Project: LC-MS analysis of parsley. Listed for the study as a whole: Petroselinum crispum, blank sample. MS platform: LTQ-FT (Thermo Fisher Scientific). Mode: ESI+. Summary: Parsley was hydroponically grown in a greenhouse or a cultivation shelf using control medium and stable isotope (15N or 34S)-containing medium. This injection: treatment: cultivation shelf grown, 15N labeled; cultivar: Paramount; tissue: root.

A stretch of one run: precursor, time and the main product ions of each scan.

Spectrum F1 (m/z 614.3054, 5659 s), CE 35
TALL, 50-100%: [595.5482]
MEDIUM, 10-50%: [234.2127, 283.2230, 425.4131, 451.4346, 461.4171, 483.4626, 509.7717, 540.5007, 546.5923, 552.9056, 553.6873, 555.5117, 565.5286, 567.6516, 568.7053, 569.6161, 577.5392, 578.5971, 581.6821, 596.4368, 597.4749]

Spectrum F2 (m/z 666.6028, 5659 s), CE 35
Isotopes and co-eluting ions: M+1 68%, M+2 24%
TALL, 50-100%: [610.4633, 622.8955, 634.5087, 648.6396]
MEDIUM, 10-50%: [311.3202, 412.3607, 446.6500, 451.4312, 454.7093, 545.0832, 546.4660, 548.9424, 552.5191, 593.7549, 604.4824, 605.8046, 620.7925, 630.4963, 636.6647, 648.0200, 649.4482, 653.5999]

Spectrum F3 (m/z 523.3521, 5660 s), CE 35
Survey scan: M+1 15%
TALL, 50-100%: [505.4507]
MEDIUM, 10-50%: [185.0096]
SHORT, 0-10%: [461.4897, 464.4864, 477.2269, 504.4308]

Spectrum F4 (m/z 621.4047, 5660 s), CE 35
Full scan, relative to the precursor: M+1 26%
TALL, 50-100%: [427.3363, 603.5520]
MEDIUM, 10-50%: [411.4314, 602.8914]
SHORT, 0-10%: [381.2387, 395.4630, 410.4589, 426.2398, 441.2312, 461.2250, 503.5117, 547.5394, 559.5959, 560.7202, 561.6411, 562.7934, 563.6584, 567.5324, 575.4407, 584.6967, 585.4354, 589.4489]

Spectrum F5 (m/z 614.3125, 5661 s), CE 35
TALL, 50-100%: [553.5770, 595.4832, 596.4228]
MEDIUM, 10-50%: [379.1601, 407.4742, 415.8773, 423.1850, 425.4064, 485.9160, 513.4952, 525.3968, 531.3528, 533.4147, 554.4802, 556.7501, 567.3635, 568.3850, 569.9827, 577.8820, 585.7177, 586.5414, 597.5372]

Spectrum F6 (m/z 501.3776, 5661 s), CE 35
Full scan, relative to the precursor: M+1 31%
TALL, 50-100%: [483.4344]
MEDIUM, 10-50%: [353.3071, 427.5098]
SHORT, 0-10%: [371.0560]

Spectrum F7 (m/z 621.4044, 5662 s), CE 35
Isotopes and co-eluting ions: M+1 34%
TALL, 50-100%: [427.4102, 603.5271]
MEDIUM, 10-50%: [602.8166]
SHORT, 0-10%: [295.2365, 391.1774, 393.3234, 410.7481, 426.3203, 491.5415, 503.4122, 505.4523, 525.2476, 533.4738, 557.4772, 559.5269, 560.8796, 561.5664, 563.5638, 567.6225, 575.4838, 584.8812, 585.5533]

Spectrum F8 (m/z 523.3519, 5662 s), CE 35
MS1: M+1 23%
TALL, 50-100%: [185.1326, 505.0262]
MEDIUM, 10-50%: [463.3389]
SHORT, 0-10%: [184.1691, 265.1853, 291.3647, 294.2980, 319.0143, 337.1673, 351.3616, 365.3848, 393.3146, 405.3821, 419.2403, 445.2171, 449.2578, 461.4988, 462.4985, 465.4813, 476.4968, 477.5733, 495.3096]

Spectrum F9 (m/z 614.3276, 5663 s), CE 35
TALL, 50-100%: [595.5966, 596.5059, 597.4659]
MEDIUM, 10-50%: [283.2708, 315.3058, 335.3624, 441.3728, 483.4219, 499.4725, 509.5665, 529.1481, 545.4103, 553.3207, 554.3893, 555.4734, 567.7003, 568.6828, 569.3920, 570.6541, 578.3340, 581.3771, 593.3155]

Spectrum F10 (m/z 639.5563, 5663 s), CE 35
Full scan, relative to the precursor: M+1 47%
TALL, 50-100%: [389.2736, 406.9565, 621.5699]
MEDIUM, 10-50%: [205.1548, 219.2057, 369.3044, 371.4174, 387.2110, 579.6028, 595.4297, 611.8049, 620.8653]
SHORT, 0-10%: [311.2944, 359.3340, 375.2376, 409.2603, 411.3350, 427.4089, 553.3348, 580.6760, 593.1253, 610.8380]

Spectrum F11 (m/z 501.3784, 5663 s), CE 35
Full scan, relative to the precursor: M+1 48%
TALL, 50-100%: [483.5293]
MEDIUM, 10-50%: [353.3327, 409.4805, 427.5258]
SHORT, 0-10%: [335.3709, 371.0293, 455.3260]

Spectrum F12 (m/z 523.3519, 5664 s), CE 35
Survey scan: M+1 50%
TALL, 50-100%: [505.4276]
MEDIUM, 10-50%: [185.1209]
SHORT, 0-10%: [293.2437, 419.3360, 435.3675, 465.3043]

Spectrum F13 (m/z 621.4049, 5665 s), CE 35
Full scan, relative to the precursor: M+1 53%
TALL, 50-100%: [427.3304, 603.5127]
MEDIUM, 10-50%: [411.4891, 585.4266, 602.8052]
SHORT, 0-10%: [295.3431, 347.4233, 349.4214, 391.1353, 393.3225, 501.4768, 519.4855, 525.6505, 535.3624, 547.3658, 560.6939, 561.5461, 563.5436, 565.3083, 567.3055, 575.3367, 589.2604]

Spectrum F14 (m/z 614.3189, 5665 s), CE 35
TALL, 50-100%: [595.5228, 596.4987]
MEDIUM, 10-50%: [308.2599, 309.2660, 351.3046, 355.4291, 483.3310, 497.6599, 515.7057, 525.2979, 539.5370, 551.7056, 553.5068, 554.4116, 555.4556, 567.7023, 568.5596, 569.4009, 577.6017, 578.6302, 581.5901, 597.4854]

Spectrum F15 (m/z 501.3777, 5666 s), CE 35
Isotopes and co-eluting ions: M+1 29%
TALL, 50-100%: [483.4635]
MEDIUM, 10-50%: [353.3705, 409.4489, 427.4528]
SHORT, 0-10%: [335.4015, 370.9678, 455.4193, 465.2857]

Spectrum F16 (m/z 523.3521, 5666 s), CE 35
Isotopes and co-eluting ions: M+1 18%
TALL, 50-100%: [505.5311]
MEDIUM, 10-50%: [185.0232]
SHORT, 0-10%: [337.2789, 351.2933, 405.4762, 407.2363, 423.3953, 463.5431, 465.4048, 487.4847, 504.3879]

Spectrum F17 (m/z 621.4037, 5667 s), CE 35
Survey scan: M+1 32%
TALL, 50-100%: [427.3347, 603.5673]
MEDIUM, 10-50%: [411.4203, 426.5237, 602.8880]
SHORT, 0-10%: [295.3379, 297.3075, 353.1405, 393.2887, 491.4100, 505.5173, 531.6611, 533.5945, 559.7149, 560.7974, 561.6041, 567.6525, 575.6773, 577.5906, 585.6060, 589.6488, 604.4903]

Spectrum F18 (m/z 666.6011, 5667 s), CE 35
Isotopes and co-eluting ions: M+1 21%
TALL, 50-100%: [648.2918]
MEDIUM, 10-50%: [296.3384, 336.1995, 518.7514, 609.4554, 620.6133, 630.3972]
SHORT, 0-10%: [335.1047, 339.2605, 387.1956, 496.7971, 508.7746, 534.4435, 535.7513, 544.9867, 551.4088, 574.3727, 593.7344, 607.6219, 610.5966, 639.3367, 649.1591]

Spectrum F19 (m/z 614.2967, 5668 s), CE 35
TALL, 50-100%: [567.6329, 595.5822, 596.5236]
MEDIUM, 10-50%: [351.2571, 369.0022, 379.2498, 439.2090, 455.3984, 479.4147, 481.3288, 493.3081, 509.5632, 542.4470, 553.4479, 554.7574, 557.7143, 568.4861, 569.4111, 577.6181, 579.4648, 581.1786, 597.4698]

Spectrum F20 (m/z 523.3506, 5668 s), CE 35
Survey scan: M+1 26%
TALL, 50-100%: [505.4758]
MEDIUM, 10-50%: [185.0237, 504.7253]
SHORT, 0-10%: [293.2356, 335.1725, 463.3798, 465.4374, 477.4134, 486.8603]

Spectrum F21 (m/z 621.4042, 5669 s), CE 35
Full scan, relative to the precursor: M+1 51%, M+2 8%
TALL, 50-100%: [427.3320, 603.5223]
MEDIUM, 10-50%: [411.3958, 426.4095, 602.7567]
SHORT, 0-10%: [373.4418, 389.0552, 391.4672, 421.4254, 451.4278, 475.4653, 477.5195, 489.4166, 505.0666, 530.3744, 560.6214, 561.5116, 563.4677, 575.4437, 578.8922, 585.5507, 589.4238]

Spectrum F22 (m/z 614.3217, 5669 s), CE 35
TALL, 50-100%: [595.4618, 596.4653]
MEDIUM, 10-50%: [251.2017, 415.3367, 425.4556, 468.4960, 503.5134, 546.2610, 550.7767, 551.4890, 553.6822, 567.8947, 569.2734, 570.4317, 583.3545, 597.3830]
SHORT, 0-10%: [383.4201, 463.3149, 495.4861, 499.4828, 554.6950, 565.5269]

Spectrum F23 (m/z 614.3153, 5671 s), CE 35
TALL, 50-100%: [567.7039, 595.3771, 596.4883]
MEDIUM, 10-50%: [293.1566, 349.3034, 353.7252, 395.1761, 453.3101, 468.6729, 481.3979, 525.3405, 546.9444, 550.1341, 553.5917, 554.6072, 568.5994, 569.4597, 581.4783, 582.8021, 585.4975, 597.4730, 605.6162]

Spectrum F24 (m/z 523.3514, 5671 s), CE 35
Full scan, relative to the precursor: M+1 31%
TALL, 50-100%: [505.5485]
MEDIUM, 10-50%: [185.0493, 504.9425]
SHORT, 0-10%: [307.3550, 351.2948, 393.2935, 407.3022, 419.4277, 421.3734, 433.3447, 435.4559, 449.3802, 463.5107, 465.3541, 477.2689]

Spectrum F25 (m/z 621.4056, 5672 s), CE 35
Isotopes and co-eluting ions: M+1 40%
TALL, 50-100%: [427.4556, 603.5012]
MEDIUM, 10-50%: [411.4034, 561.4034, 602.6119]
SHORT, 0-10%: [295.2470, 345.2326, 407.3923, 426.6973, 431.0725, 447.2472, 489.4828, 491.4262, 549.7086, 559.3323, 563.3603, 575.2419, 577.5215, 585.7099, 589.5945, 593.5355, 604.4263]

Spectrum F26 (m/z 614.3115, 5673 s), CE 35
TALL, 50-100%: [567.6040, 595.5972, 596.5493]
MEDIUM, 10-50%: [295.1835, 309.1157, 331.2330, 351.4222, 459.2924, 483.4196, 509.6125, 513.2336, 551.3557, 553.6254, 555.2466, 565.5227, 568.5762, 569.4911, 577.6331]
SHORT, 0-10%: [525.6599, 546.4510, 576.2922, 582.8261]

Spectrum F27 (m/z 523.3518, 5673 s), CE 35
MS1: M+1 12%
TALL, 50-100%: [505.4858]
MEDIUM, 10-50%: [185.0339, 504.6866]
SHORT, 0-10%: [309.1933, 337.3199, 363.2721, 419.3464, 435.4017, 445.3019, 449.3901, 463.2837, 465.5250, 477.1537, 479.3947]

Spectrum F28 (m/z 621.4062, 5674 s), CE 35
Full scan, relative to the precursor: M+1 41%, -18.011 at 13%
TALL, 50-100%: [411.3176, 427.3570, 603.5299]
MEDIUM, 10-50%: [561.5013, 602.8007]
SHORT, 0-10%: [295.1473, 349.3189, 413.2118, 424.5027, 447.4014, 462.8671, 475.5251, 491.4070, 532.6257, 533.4870, 547.3485, 565.5101, 575.8038, 577.5544, 584.4919, 585.5530, 589.5884]

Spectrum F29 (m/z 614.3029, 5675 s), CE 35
TALL, 50-100%: [595.3976, 596.4492]
MEDIUM, 10-50%: [266.9214, 341.8839, 365.4275, 483.4347, 490.8287, 493.5729, 502.6903, 511.7722, 539.4061, 550.5579, 551.3446, 553.2638, 555.6172, 564.6359, 567.4769, 568.8635, 569.7509, 577.8761, 585.7376, 597.5416]

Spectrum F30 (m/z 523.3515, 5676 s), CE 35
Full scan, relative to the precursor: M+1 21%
TALL, 50-100%: [505.4841]
MEDIUM, 10-50%: [185.0542, 504.5967]
SHORT, 0-10%: [335.2171, 337.2819, 391.4754, 419.4882, 447.2919, 463.4816, 465.4019, 476.8192]

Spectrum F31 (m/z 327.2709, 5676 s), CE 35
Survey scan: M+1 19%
TALL, 50-100%: [309.3257, 310.3072]
SHORT, 0-10%: [94.9308, 109.1048, 128.9559, 131.0710, 141.0823, 143.0956, 155.0623, 157.1484, 169.1120, 199.0912, 213.1714, 227.0221, 228.1056, 249.2113, 250.1824, 268.3306, 281.2266, 282.2771, 299.2793, 300.3655]

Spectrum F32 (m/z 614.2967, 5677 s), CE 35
TALL, 50-100%: [595.4951, 596.5298]
MEDIUM, 10-50%: [255.2903, 314.1636, 353.2999, 359.1592, 395.1254, 409.2103, 509.2713, 525.5869, 526.3896, 533.3192, 539.5237, 550.2957, 551.7801, 554.3583, 555.3991, 557.4503, 567.4572, 568.6210, 569.5545, 597.4955]

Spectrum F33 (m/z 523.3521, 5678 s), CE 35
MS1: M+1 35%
TALL, 50-100%: [505.6119]
MEDIUM, 10-50%: [185.0351, 504.9549]
SHORT, 0-10%: [299.1063, 301.1909, 337.3893, 351.3088, 365.3326, 389.0919, 403.2054, 419.2947, 435.4114, 449.4557, 463.5500, 465.4415, 477.3293, 478.1891, 479.3227, 487.3498]

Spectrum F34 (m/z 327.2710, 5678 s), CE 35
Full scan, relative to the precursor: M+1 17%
TALL, 50-100%: [309.2982, 310.3862]
SHORT, 0-10%: [111.0801, 128.8841, 143.0510, 157.1357, 169.0979, 183.1959, 198.0687, 199.1320, 213.1025, 227.2368, 228.2085, 241.1923, 249.1930, 250.2036, 281.2330, 282.2408, 284.3466, 285.3450, 291.2746, 299.3253]

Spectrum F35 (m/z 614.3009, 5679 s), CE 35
TALL, 50-100%: [595.5218]
MEDIUM, 10-50%: [265.1611, 295.2921, 297.1769, 375.2130, 483.5114, 520.9795, 525.3502, 547.2899, 553.4180, 555.6188, 567.5478, 568.3878, 569.7417, 577.4840, 582.7079, 596.4072, 597.3427]
SHORT, 0-10%: [361.0060, 434.3759, 441.1958, 462.5601]

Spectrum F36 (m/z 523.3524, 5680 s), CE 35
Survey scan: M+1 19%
TALL, 50-100%: [505.5278]
MEDIUM, 10-50%: [185.0677, 504.7497]
SHORT, 0-10%: [293.3375, 297.8646, 337.3206, 351.3987, 359.2988, 419.3632, 423.3071, 435.4749, 447.3427, 463.3546, 465.5510, 477.4506, 486.7045]

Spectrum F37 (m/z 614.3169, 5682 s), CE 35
TALL, 50-100%: [567.7282, 595.5460, 596.5368]
MEDIUM, 10-50%: [365.1271, 383.3855, 424.9932, 439.3018, 445.3217, 485.5023, 501.5146, 509.5668, 525.6641, 553.4574, 554.4750, 555.3852, 556.5584, 568.6281, 569.7184, 577.4864, 578.5933, 581.5161, 597.3868]

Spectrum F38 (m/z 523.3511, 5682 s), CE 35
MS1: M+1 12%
TALL, 50-100%: [505.5281]
MEDIUM, 10-50%: [185.1175]
SHORT, 0-10%: [183.9410, 294.3397, 309.2838, 335.2729, 337.3367, 349.2427, 365.3600, 391.4409, 419.3864, 435.4577, 447.3032, 463.3209, 465.3126, 476.4941, 477.4661, 478.5103, 504.6098]

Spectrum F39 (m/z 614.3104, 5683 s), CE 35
TALL, 50-100%: [567.5764, 595.6025, 596.5789]
MEDIUM, 10-50%: [277.2178, 325.3192, 421.4185, 425.0485, 462.4023, 475.5235, 483.2761, 509.8088, 525.4020, 545.2933, 550.0669, 553.4902, 555.5353, 564.3458, 577.6635, 578.6696, 581.9006, 584.9549, 597.6442]

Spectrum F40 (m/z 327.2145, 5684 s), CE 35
TALL, 50-100%: [198.0423, 284.2115, 309.3221]
MEDIUM, 10-50%: [199.1010, 226.1476, 227.1217, 240.1828, 241.1829, 266.2342, 283.2415, 285.2781, 298.2782, 308.2814]
SHORT, 0-10%: [182.1180, 184.0705, 186.1175, 212.1075, 213.1671, 228.1627, 267.2171, 268.2903, 299.3476]

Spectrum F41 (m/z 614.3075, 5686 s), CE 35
TALL, 50-100%: [595.4574, 596.5693]
MEDIUM, 10-50%: [285.1557, 497.5903, 509.4961, 539.1065, 553.5576, 567.5705, 568.4031, 569.4785, 579.1939, 597.4782]
SHORT, 0-10%: [253.0444, 361.3320, 493.3889, 505.3703, 525.5411, 564.3766, 576.2784, 577.2158, 578.2234, 586.6284]

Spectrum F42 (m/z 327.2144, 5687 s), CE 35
TALL, 50-100%: [198.0329, 284.2955, 309.3512]
MEDIUM, 10-50%: [199.1056, 226.1756, 227.1196, 228.2140, 240.1512, 241.1873, 266.1694, 283.2268, 285.3207, 298.2609, 308.2231]
SHORT, 0-10%: [182.1189, 184.0757, 210.1410, 212.1747, 213.1558, 255.2385, 268.2296, 299.3681]

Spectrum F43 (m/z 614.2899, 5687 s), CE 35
TALL, 50-100%: [595.4147, 596.4785]
MEDIUM, 10-50%: [227.1713, 386.9177, 509.5850, 551.3204, 553.3185, 567.6798, 568.5353, 569.4044, 597.2418]
SHORT, 0-10%: [309.2744, 349.1956, 351.1326, 369.3358, 381.3910, 457.7695, 525.3470, 532.7036, 570.2754, 577.5098, 583.4301]

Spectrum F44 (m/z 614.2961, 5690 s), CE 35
TALL, 50-100%: [567.7859, 595.4385, 596.4586]
MEDIUM, 10-50%: [367.2684, 381.4662, 429.4755, 441.3883, 464.3088, 493.2885, 517.2644, 525.1548, 545.3396, 553.6021, 554.5828, 568.8945, 569.6269, 570.5697, 578.6168, 581.5594, 582.5832, 585.2374, 597.3303]

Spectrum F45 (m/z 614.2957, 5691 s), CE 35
TALL, 50-100%: [567.5900, 595.5792, 596.5522]
MEDIUM, 10-50%: [309.2297, 317.1428, 351.3116, 367.3665, 417.2592, 423.4573, 425.4565, 467.3602, 484.4443, 509.4323, 525.5064, 553.4312, 564.0839, 568.5707, 569.5244, 577.4288, 579.4163, 581.6426, 597.3382]

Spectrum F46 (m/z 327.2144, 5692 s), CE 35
TALL, 50-100%: [198.0984, 284.3000]
MEDIUM, 10-50%: [182.0791, 199.1533, 226.1467, 227.1028, 228.1070, 240.2304, 266.1481, 283.3348, 285.2972, 308.3348, 309.2732]
SHORT, 0-10%: [184.0964, 210.1006, 212.1354, 213.1650, 241.2349, 254.1975, 267.2436, 268.3003, 299.3455]

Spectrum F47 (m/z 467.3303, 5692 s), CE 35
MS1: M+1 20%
TALL, 50-100%: [355.3768, 369.3270, 383.3233, 439.4492, 449.3857]
MEDIUM, 10-50%: [229.1562, 243.2291, 257.1401, 269.0983, 271.2756, 283.2559, 297.2504, 299.2180, 313.3915, 327.2767, 341.3367, 351.4102, 368.3404, 381.3095, 382.3527, 397.4498, 407.1491]

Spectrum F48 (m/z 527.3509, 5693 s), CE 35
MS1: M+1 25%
TALL, 50-100%: [467.3915, 485.5506]
MEDIUM, 10-50%: [508.6684, 509.5385]
SHORT, 0-10%: [243.1950, 269.0868, 271.2232, 281.3268, 341.4164, 355.3889, 368.7905, 382.3416, 383.3784, 387.4154, 399.3823, 401.4729, 439.3934, 484.4942, 491.3820, 498.5655, 499.5129, 510.4338]

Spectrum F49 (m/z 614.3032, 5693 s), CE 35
TALL, 50-100%: [595.4002, 596.4670]
MEDIUM, 10-50%: [367.3734, 417.2001, 453.3773, 553.2967, 567.4282, 568.6757, 569.4648, 577.0022, 578.7744, 597.3505]
SHORT, 0-10%: [227.2315, 381.2312, 485.4132, 509.1921, 510.8121, 519.0041, 551.7643, 554.3895, 555.3795, 556.6452]

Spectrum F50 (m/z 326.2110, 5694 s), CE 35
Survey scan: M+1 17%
TALL, 50-100%: [198.0423, 284.3396, 308.2498]
MEDIUM, 10-50%: [182.1729, 184.0605, 226.1695, 227.0980, 240.1729, 266.2993, 283.3224, 298.3425]
SHORT, 0-10%: [186.0460, 199.1597, 200.1499, 210.1667, 212.1006, 228.1712, 241.2576, 242.1460, 254.2298, 268.2623, 280.3492]

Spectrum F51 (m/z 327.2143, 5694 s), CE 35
TALL, 50-100%: [198.0584, 284.2713, 308.2921]
MEDIUM, 10-50%: [182.1261, 199.1257, 212.1320, 226.1815, 227.1349, 228.2066, 240.1005, 266.1912, 283.2307, 285.2313, 298.2751, 309.3074]
SHORT, 0-10%: [184.0913, 186.1579, 210.1122, 241.1938, 254.2101, 268.2232, 282.3264]

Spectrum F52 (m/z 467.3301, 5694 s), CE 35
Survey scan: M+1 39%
TALL, 50-100%: [355.4175, 368.3231, 369.4451, 382.3535, 383.4345, 439.3950, 449.4895]
MEDIUM, 10-50%: [255.1124, 257.2282, 269.1458, 271.1142, 283.1521, 285.3081, 295.2755, 327.2291, 341.3330, 353.4210, 367.3337, 396.4295, 397.3802, 411.4809, 448.4919]

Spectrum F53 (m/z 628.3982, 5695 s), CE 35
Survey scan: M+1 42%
TALL, 50-100%: [568.4837]
MEDIUM, 10-50%: [375.3973, 477.2887, 508.4961, 526.4865, 539.4630, 586.5482, 592.6857, 609.5165, 610.5025, 611.4101]
SHORT, 0-10%: [368.2867, 376.2502, 397.3958, 429.2866, 523.3019, 550.7104, 553.3879, 567.8492, 569.6370, 583.1232, 596.2921]

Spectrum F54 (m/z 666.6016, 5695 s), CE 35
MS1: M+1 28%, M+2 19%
TALL, 50-100%: [648.1733, 648.8287]
MEDIUM, 10-50%: [276.3028, 311.2620, 373.4191, 397.6981, 400.1811, 470.3802, 518.5701, 533.6056, 536.7596, 564.5544, 580.5992, 604.4114, 606.7599, 620.3459, 621.8776, 622.8245, 630.4767, 634.6659, 635.7098, 649.7718]

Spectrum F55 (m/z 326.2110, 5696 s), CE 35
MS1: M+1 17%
TALL, 50-100%: [198.0793, 284.2238, 308.2744]
MEDIUM, 10-50%: [182.0542, 184.0885, 226.0841, 227.1618, 240.1546, 266.1954, 283.2358, 298.2682]
SHORT, 0-10%: [185.1361, 186.1592, 199.0121, 210.1299, 212.1373, 228.1481, 241.1855, 254.1737, 255.1277, 268.2526, 280.3160]

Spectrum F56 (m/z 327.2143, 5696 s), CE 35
TALL, 50-100%: [198.0996, 284.2258]
MEDIUM, 10-50%: [199.1167, 226.1341, 227.1348, 228.1122, 240.1124, 266.2300, 283.2554, 285.3020, 298.2806, 308.2395, 309.3545]
SHORT, 0-10%: [182.1266, 184.0971, 185.0910, 210.1429, 212.1321, 241.2048, 254.2971, 267.2681, 268.2776]

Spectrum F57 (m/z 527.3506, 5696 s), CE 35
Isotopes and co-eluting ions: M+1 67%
TALL, 50-100%: [467.4487]
MEDIUM, 10-50%: [485.3178, 509.4899]
SHORT, 0-10%: [269.2354, 271.2677, 305.2682, 341.3709, 357.3947, 368.3336, 369.3835, 383.4438, 385.4210, 397.3458, 399.3769, 401.3420, 429.4805, 439.6565, 443.4960, 457.3840, 481.6569, 483.1945, 499.6561]

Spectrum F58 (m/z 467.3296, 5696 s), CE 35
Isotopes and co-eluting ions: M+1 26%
TALL, 50-100%: [355.2947, 369.3353, 383.4115, 439.4716, 449.4270]
MEDIUM, 10-50%: [231.1775, 243.2014, 257.1834, 271.2472, 281.2284, 285.1918, 297.1296, 313.2043, 325.2730, 327.3024, 341.3412, 343.3546, 353.3257, 367.3617, 368.2933, 382.3317, 423.4082]

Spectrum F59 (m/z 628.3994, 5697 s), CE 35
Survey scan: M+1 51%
TALL, 50-100%: [526.5776, 568.5381, 610.6116]
MEDIUM, 10-50%: [508.5672, 539.5591, 564.6157, 567.9101, 569.4377, 583.4655, 586.4817, 591.6135, 609.5797, 611.4851]
SHORT, 0-10%: [257.1460, 400.4427, 409.2490, 442.3110, 466.2463, 477.2799, 570.3764, 579.2994, 582.4446]

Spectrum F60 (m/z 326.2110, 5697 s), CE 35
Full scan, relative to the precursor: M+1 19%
TALL, 50-100%: [198.0649, 284.3068, 308.3154]
MEDIUM, 10-50%: [182.1492, 226.1031, 227.1689, 240.1682, 266.2545, 283.2559, 298.2869]
SHORT, 0-10%: [184.0556, 185.0706, 186.1764, 199.1328, 210.1393, 212.1955, 228.1145, 241.2260, 254.2456, 255.2546, 268.2655, 282.3170]
